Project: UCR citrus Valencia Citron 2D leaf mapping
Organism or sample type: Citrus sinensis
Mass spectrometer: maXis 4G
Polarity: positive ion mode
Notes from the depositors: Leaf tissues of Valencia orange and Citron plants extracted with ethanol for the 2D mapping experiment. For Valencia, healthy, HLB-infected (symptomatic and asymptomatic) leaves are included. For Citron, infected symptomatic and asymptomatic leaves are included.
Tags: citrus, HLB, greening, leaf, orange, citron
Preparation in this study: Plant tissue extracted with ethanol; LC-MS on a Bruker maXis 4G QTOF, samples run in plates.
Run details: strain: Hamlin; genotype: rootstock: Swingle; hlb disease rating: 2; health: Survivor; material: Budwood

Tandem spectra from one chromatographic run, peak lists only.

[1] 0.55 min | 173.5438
Strong (over 20%): 162.0345 171.0415 | Medium (5 to 20%): 98.9750 128.0237 150.0115 | Weak (up to 5%): 85.0336 109.0272 110.9722 118.9998 119.0160 121.0156 132.0070 134.9758 138.0304 138.9718 148.0405 153.0278 162.0993

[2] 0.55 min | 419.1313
Strong (over 20%): 85.0268 127.0383 143.0043 145.0468 203.0235 221.0289 243.0627 263.0435 286.0806 341.0764 409.0980 | Medium (5 to 20%): 97.0285 146.0456 161.0119 163.0602 175.9875 229.0808 234.9869 321.0271 323.0602 366.0815 410.0988

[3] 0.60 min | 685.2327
Strong (over 20%): 286.0818 409.0991 419.1339 571.1582 | Medium (5 to 20%): 85.0277 127.0369 145.0495 172.8524 203.0206 221.0309 239.0419 263.0440 367.0967 410.1046 | Weak (up to 5%): 245.0335 267.1113 287.0853 305.0610 341.0710 467.1017 470.0984 510.5649

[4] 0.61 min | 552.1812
Strong (over 20%): 289.0885 | Medium (5 to 20%): 145.0482 163.0603 203.0508 267.1073 284.1356 286.0799 409.1049 | Weak (up to 5%): 85.0270 127.0370 203.0261 263.0461 268.1132 290.0900 291.0663 419.1315

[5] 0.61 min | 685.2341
Strong (over 20%): 323.0699 409.0998 419.1317 571.1488 | Medium (5 to 20%): 145.0471 149.8137 203.0213 221.0336 263.0429 267.1089 275.0251 280.9185 286.0721 321.0328 365.0696 410.1039 418.9751 419.0526 420.1364 425.0919 504.1065 507.0722

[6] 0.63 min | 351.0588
Strong (over 20%): 148.0745 160.0734 161.0116 161.0748 203.0215 221.0310 263.0459 305.0555 322.1259 323.0656 341.0666 349.1429 351.0607 | Medium (5 to 20%): 143.0032 179.0209 188.9723 202.0079 223.0336 226.0317 278.9293 306.9211 309.0803

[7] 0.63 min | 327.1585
Strong (over 20%): 327.1624 | Medium (5 to 20%): 85.0677 155.0802 157.1002 160.9070 163.0606 182.0689 183.0799 185.0222 202.0564 203.0291 203.0628 211.0799 229.0439 239.0755 255.0714 255.1022 266.9441 271.0928 273.0714 285.1078 325.0910

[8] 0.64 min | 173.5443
Strong (over 20%): 162.0391 171.0407 | Medium (5 to 20%): 99.9625 119.9498 128.0236 132.0079 133.0023 133.9819 150.0155 151.9919 155.1049 162.2129 163.0330 169.9727 | Weak (up to 5%): 115.0345 131.9865 138.9504 143.0047

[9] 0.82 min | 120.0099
Strong (over 20%): 120.0103 | Medium (5 to 20%): 78.9839 96.9961 102.0162 103.0535 110.0170 115.0008

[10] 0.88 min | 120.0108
Strong (over 20%): 96.9928 115.0064 120.0087 | Medium (5 to 20%): 78.9838 80.1079 96.0061 117.0217

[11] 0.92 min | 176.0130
Strong (over 20%): 96.0757 106.9917 125.0043 131.0159 134.9831 135.9411 138.9605 148.0166 150.0145 152.9998 155.0145 156.9602 158.0050 165.9978 166.9909 169.9840 176.0133 | Medium (5 to 20%): 158.9697 159.9738

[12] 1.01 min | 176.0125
Strong (over 20%): 84.9600 125.0020 127.0370 129.9999 132.0060 139.9518 150.0138 156.9374 156.9610 157.9658 158.9253 167.0302 170.9613 176.0125

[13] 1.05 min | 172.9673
Strong (over 20%): 84.9571 85.0194 89.9522 102.9650 119.0162 120.9827 122.0215 125.9835 126.9893 130.0028 132.0047 142.9853 143.9946 150.0098 156.9646 161.0515 162.0058 162.0542 170.0307 171.0639

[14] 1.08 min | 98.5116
Strong (over 20%): 87.0057 96.0085

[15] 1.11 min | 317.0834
Strong (over 20%): 105.0321 149.0600 317.0876 | Medium (5 to 20%): 106.0366 123.0448 129.0180 129.0708 147.0269 155.0300 195.0639 201.2052 245.1217 273.0801 274.9816 297.0583 315.0674 315.1143 | Weak (up to 5%): 77.0360 124.0454 149.0174 170.9721 187.0389

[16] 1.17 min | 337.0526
Strong (over 20%): 337.0509 | Weak (up to 5%): 91.0738 105.0321 106.0321 132.9714 132.9945 139.0753 150.0594 177.0524 184.0096 186.9739 215.0185 235.0588 240.9932 254.9681 260.9162 281.1416 286.0204 294.9225 298.9021 319.0412 323.2400

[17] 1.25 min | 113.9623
Strong (over 20%): 113.9638 | Medium (5 to 20%): 85.9392 87.0564 90.9216 97.9908 108.9566 108.9822

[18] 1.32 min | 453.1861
Strong (over 20%): 145.0283 160.0750 177.0553 191.0165 207.0607 210.9856 261.1008 264.0542 285.1022 290.1507 299.2111 300.2868 304.0666 343.3782 360.0878 363.0568 367.1993 382.9511 405.1370 407.0938 429.0277 433.8676

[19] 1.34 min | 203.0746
Strong (over 20%): 177.0083 194.0700 203.0723 | Medium (5 to 20%): 82.0418 98.9756 99.0426 107.0861 125.0022 133.0982 135.9759 143.0003 146.9941 149.0297 160.1203 175.9907 186.0542 188.0731 190.0692 191.0233 193.0208 199.9918 200.0675

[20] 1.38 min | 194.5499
Strong (over 20%): 171.0223 192.0449 | Medium (5 to 20%): 98.9713 112.9865 119.0168 128.0225 131.0017 134.9927 135.0405 138.0075 144.9683 158.9933 177.0074 180.0270 183.0504 183.2131 184.9837 190.8295 191.0162 191.9582 191.9909 192.0215

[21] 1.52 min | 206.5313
Strong (over 20%): 105.0318 116.9856 | Medium (5 to 20%): 98.9724 107.0853 125.9826 132.9765 133.1034 135.0441 146.0092 149.0615 158.9878 162.0057 165.9730 177.0116 185.0481 185.0641 186.0111 201.9927 202.9840 205.0086 | Weak (up to 5%): 178.0092

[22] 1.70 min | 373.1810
Strong (over 20%): 327.1579 354.8903 371.1645 373.1827 | Medium (5 to 20%): 124.0410 129.0586 138.0619 145.0282 153.0520 177.0521 179.0956 195.0591 223.0289 225.1114 248.1296 250.0522 266.0337 274.0286 291.0819 331.0849 334.0603 362.6550

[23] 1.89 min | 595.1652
Strong (over 20%): 162.0509 207.0635 323.0461 325.0707 337.1033 343.0876 345.1295 457.1096 577.1578 595.1731 | Medium (5 to 20%): 231.0997 295.0593 310.0812 313.0651 321.0749 355.0903 393.2930 439.0971 508.0243 511.1215 531.2309 593.2162

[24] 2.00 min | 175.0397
Strong (over 20%): 91.0425 109.9928 117.0232 120.0803 125.0007 130.0355 131.9759 134.9412 147.0465 149.0024 153.0324 156.0600 156.9574 157.9821 158.0049 175.0407

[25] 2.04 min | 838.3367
Strong (over 20%): 838.3358 | Medium (5 to 20%): 175.0721 285.1342 307.0741 377.0966 517.2133 570.2247 620.5958 647.2736 675.2685 691.2808 810.3509 | Weak (up to 5%): 177.0512 179.0479 441.1745 456.5099 663.2967 676.6580 683.2247 687.9073 823.1309 823.3526

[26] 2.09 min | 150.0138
Strong (over 20%): 150.0128 | Medium (5 to 20%): 105.0070 121.0652 122.0218 127.0392 136.9947

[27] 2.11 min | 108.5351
Strong (over 20%): 87.0034 96.0070 | Medium (5 to 20%): 77.9960 99.9460

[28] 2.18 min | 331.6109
Strong (over 20%): 98.9747 158.9898 167.0700 177.0128 320.1004 329.1066 | Medium (5 to 20%): 116.9852 133.0620 159.0787 168.0749 171.0722 188.8680 193.0468 204.0750 219.1041 220.0455 249.1097 275.0841 293.1042 311.0792 320.3070 321.1064

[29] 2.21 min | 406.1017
Strong (over 20%): 406.1029 | Medium (5 to 20%): 85.0262 121.0239 181.0565 189.0171 189.0931 192.9930 195.0761 210.0186 220.2658 251.0249 252.0478 265.0750 303.1031 333.0692 334.0703 335.0294 337.2083 362.0267 369.0243 377.0453 395.0694

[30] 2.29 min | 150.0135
Strong (over 20%): 108.9974 126.9992 150.0130 | Medium (5 to 20%): 90.9743 108.0807 132.0029 136.0131 136.9933

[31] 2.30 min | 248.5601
Strong (over 20%): 151.0392 221.0325 246.0548 | Medium (5 to 20%): 124.9914 143.0002 161.0139 203.0190 237.0500 | Weak (up to 5%): 98.9745 153.0408 177.0065 185.0121 186.0153 192.1566 205.0933 237.2544 238.9966 241.0862 245.0376 247.0431

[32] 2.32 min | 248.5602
Strong (over 20%): 151.0382 203.0214 | Medium (5 to 20%): 98.9785 124.9931 152.0410 161.0072 179.0178 181.0480 219.0535 221.0326 227.9505 237.0563 246.0567 | Weak (up to 5%): 93.0690 158.9928 160.9755 177.0098 177.0335 178.0766 187.0769 202.0425 205.0193

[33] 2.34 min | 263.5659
Strong (over 20%): 181.0498 203.0227 252.0559 261.0627 | Medium (5 to 20%): 124.9912 143.0038 144.0021 153.0531 161.0123 171.0619 177.0616 179.0202 185.0127 219.0479 221.0298 233.0296 243.2579 261.0220 262.0645 | Weak (up to 5%): 182.0517 195.0147 198.7838

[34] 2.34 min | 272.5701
Strong (over 20%): 181.0487 182.0510 216.9742 234.9498 234.9881 239.0959 256.1316 | Medium (5 to 20%): 109.0263 174.0895 177.9815 185.0173 200.0596 202.0805 221.0651 245.0745 248.0354 250.0552 251.0755 252.9535 260.0691 261.0550 271.0359

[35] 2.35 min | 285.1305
Strong (over 20%): 181.0497 252.0568 261.0632 285.1308 | Medium (5 to 20%): 185.0125 203.0188 245.0341 | Weak (up to 5%): 112.9918 138.0344 182.0532 193.0067 196.0544 199.0630 215.0201 234.0234 246.0353 253.0631 258.1815 263.0637 266.0937 269.8925 283.3075

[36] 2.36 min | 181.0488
Strong (over 20%): 97.9678 159.9680 181.0485 | Medium (5 to 20%): 84.9611 105.0352 108.0723 125.0593 141.9508 152.9539 154.0530 | Weak (up to 5%): 102.9725 153.0524 158.9724

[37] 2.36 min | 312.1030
Strong (over 20%): 98.9758 149.0606 151.0410 167.0702 189.0915 193.0846 227.0282 240.0823 245.0361 282.0901 303.0997 312.1044 | Medium (5 to 20%): 97.0288 177.0046 181.0190 216.0581 231.0771 252.0812 261.1186 274.0630 303.0563 308.9115

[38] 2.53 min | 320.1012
Strong (over 20%): 167.0699 281.0765 309.0723 311.0879 | Medium (5 to 20%): 79.0566 105.0306 163.0344 168.0756 180.0746 184.0838 204.0426 207.0606 211.0304 219.1005 240.1008 274.0778 277.0479 291.0643 299.0750 300.1193 311.0216 320.1044

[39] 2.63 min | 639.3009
Strong (over 20%): 121.1009 181.0891 193.0802 325.1021 427.2503 439.2489 457.2159 457.2585 475.2665 | Medium (5 to 20%): 139.0751 141.0541 161.0599 228.0511 289.0833 307.1798 327.2043 344.1986 355.1119 397.2451 415.2486 421.2338 456.7221

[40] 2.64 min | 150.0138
Strong (over 20%): 150.0114 | Medium (5 to 20%): 99.0039 105.0667 109.0636 110.0061 122.0162 124.0866 125.0269 128.0194 130.9659 132.0091 133.0605 134.0493 138.0455 146.0216 | Weak (up to 5%): 113.9638 125.1673

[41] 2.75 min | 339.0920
Strong (over 20%): 177.0543 179.0699 281.0644 337.1064 | Medium (5 to 20%): 117.0321 127.0402 133.0266 135.0420 145.0275 151.0763 177.0120 179.0235 203.0221 224.0584 250.0637 263.0577 272.0638 278.0643 287.0434 313.0568 325.1063 330.0862

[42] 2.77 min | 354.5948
Strong (over 20%): 153.0161 177.0554 201.0552 303.0829 325.0732 334.0816 343.0879 | Medium (5 to 20%): 85.0256 137.0653 158.9990 179.0225 179.0741 186.0334 221.0333 237.0264 259.0571 261.0551 293.0811 304.0841 326.0861 337.1000 344.0848

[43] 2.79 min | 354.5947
Strong (over 20%): 177.0527 201.0544 303.0871 305.0845 325.0761 334.0824 343.0889 | Medium (5 to 20%): 137.0568 145.0480 149.0633 153.0198 179.0344 183.0070 203.0220 205.0623 225.0413 237.0260 260.0507 262.0547 322.0818 337.1111 338.1191

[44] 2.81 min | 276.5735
Strong (over 20%): 147.0444 175.0399 203.0219 207.0655 222.0469 256.0585 265.0668 | Medium (5 to 20%): 119.0486 124.9923 142.9997 161.0139 177.0071 179.0213 185.0110 192.0381 208.0680 221.0312 231.0538 263.0410 | Weak (up to 5%): 98.9746 213.0473 266.0636

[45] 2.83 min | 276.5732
Strong (over 20%): 147.0428 161.0103 175.0381 203.0234 207.0652 221.0335 256.0623 265.0638 | Medium (5 to 20%): 116.9861 119.0498 124.9908 142.9999 177.0061 179.0223 185.0139 208.0670 222.0225 222.0512 231.0517 234.9507 252.9615 257.0631

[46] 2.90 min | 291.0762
Strong (over 20%): 158.0110 176.0270 204.0159 205.0631 222.0259 266.0773 | Medium (5 to 20%): 140.0016 140.9879 147.0455 158.0360 186.0064 189.0715 191.0732 213.0513 222.0611 229.0569 231.0892 233.0567 249.0521 250.0601 251.0643 265.0728

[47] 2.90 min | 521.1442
Strong (over 20%): 137.0585 170.0436 201.0570 207.0636 277.0865 305.0783 337.1059 355.1162 | Medium (5 to 20%): 133.1028 152.0300 175.0389 189.0699 234.0694 235.0734 249.0928 262.0603 290.0531 306.0844 325.1054 338.1065 466.1118 507.5001

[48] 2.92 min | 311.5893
Strong (over 20%): 119.0466 140.0010 158.0086 177.0721 186.0080 201.0512 204.0193 205.0655 222.0276 235.0762 265.0835 305.0855 306.9514 307.0946 | Medium (5 to 20%): 105.0361 149.0583 221.0817 240.0333 245.0379 251.0668 308.0968 310.0772

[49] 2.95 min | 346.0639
Strong (over 20%): 317.0335 324.0704 333.0780 346.0610 | Medium (5 to 20%): 123.1142 125.0559 147.0016 158.9972 167.0747 175.0313 189.0060 201.0070 219.0137 241.0393 261.0258 281.0880 284.9631 289.0371 302.0291 304.0462 326.1425 332.0640

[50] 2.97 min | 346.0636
Strong (over 20%): 140.9793 142.9996 151.0749 177.0776 182.0493 193.0805 203.0097 227.0447 230.0227 238.8955 244.0864 246.0354 261.0300 299.9225 303.0382 305.0987 323.0868 324.0745 325.0722 332.0508 333.0724 346.0640

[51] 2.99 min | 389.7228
Strong (over 20%): 389.7215 | Medium (5 to 20%): 340.2095 354.2035 375.7276 376.2277 | Weak (up to 5%): 86.0952 130.0644 159.0905 185.0997 195.1114 237.1369 244.1097 248.1343 254.1562 292.1811 341.2114 341.6982 351.0619 352.2089 354.7050 368.2296 381.2052

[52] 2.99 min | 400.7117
Strong (over 20%): 400.7125 | Medium (5 to 20%): 112.9916 116.9815 160.9969 216.0203 235.1420 237.0186 247.9985 285.0672 293.0876 301.0694 304.0739 338.0542 340.7112 341.1054 341.3361 351.2144 353.1003 359.0965 372.9115 389.7383 398.1717

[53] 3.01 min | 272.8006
Strong (over 20%): 130.0666 272.7993 | Medium (5 to 20%): 116.9841 119.0865 145.0743 157.0635 160.0665 177.0460 186.0641 198.9312 206.0182 208.0399 218.1067 222.9075 227.0163 243.0806 246.2816 249.1218 262.9244 265.1287 266.9124 268.0930

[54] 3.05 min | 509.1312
Strong (over 20%): 207.0626 395.0573 494.1712 509.1367 | Medium (5 to 20%): 109.1037 165.0951 175.0415 191.0841 193.0515 239.0638 267.0005 281.0817 299.0886 307.2049 317.0582 344.0074 378.0498 427.2123 433.1506 471.1433 473.2339 503.0881

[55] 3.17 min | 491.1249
Strong (over 20%): 145.0282 177.0546 | Medium (5 to 20%): 146.0303 177.0019 178.0553 315.0626 396.0870 411.1035 439.1107 448.1134 491.1282 | Weak (up to 5%): 149.0611 192.9795 273.0517 279.0501 288.1494 293.0449 324.0694 337.1105 430.0921 436.3546 449.1058

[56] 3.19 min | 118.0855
Strong (over 20%): 118.0868 | Medium (5 to 20%): 115.4960

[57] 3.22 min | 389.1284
Strong (over 20%): 97.0248 107.0508 137.0939 147.0459 213.0581 222.0602 237.0287 251.0617 285.0823 294.0851 307.1007 337.1030 | Medium (5 to 20%): 201.0870 203.0219 219.0150 230.0119 231.0762 265.0864 276.0857 281.0356 349.1537 381.1016

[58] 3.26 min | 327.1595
Strong (over 20%): 327.1631 | Medium (5 to 20%): 90.0524 102.9780 129.0703 133.0313 146.0353 175.0595 180.0749 211.0679 219.0206 227.0718 229.0459 239.0597 241.0506 255.1031 260.1068 260.9100 271.0955 276.1180 285.1059 313.0579 315.0733

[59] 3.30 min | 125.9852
Strong (over 20%): 84.9585 | Medium (5 to 20%): 102.9699 116.9713 122.9970 123.0232 125.9836

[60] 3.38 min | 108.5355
Strong (over 20%): 87.0034 98.5119 | Medium (5 to 20%): 106.5320

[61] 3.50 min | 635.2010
Strong (over 20%): 201.0555 277.0875 337.1097 355.1230 356.1166 371.1523 389.1658 415.1519 439.1656 449.1667 467.1725 485.1908 486.1804 527.1923 563.2071 589.2043 635.1965 | Medium (5 to 20%): 369.1413 424.1925 483.2071 515.2189 517.1679

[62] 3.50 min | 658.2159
Strong (over 20%): 467.1709 485.1871 589.1917 617.1932 635.2001 636.2069 | Medium (5 to 20%): 327.1649 353.1464 371.1542 387.1568 389.1692 415.1467 423.1836 433.1575 468.1734 486.1860 493.1712 503.2027 590.1968 607.2076 653.2094 658.2187

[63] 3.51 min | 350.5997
Strong (over 20%): 272.0627 281.0659 315.0802 325.1044 | Medium (5 to 20%): 143.0035 161.0079 173.0600 179.0212 186.0305 201.0525 203.0260 219.0141 233.0610 263.0537 265.0954 278.0611 287.0666 290.0591 293.0748 307.0936 315.0312 337.1100
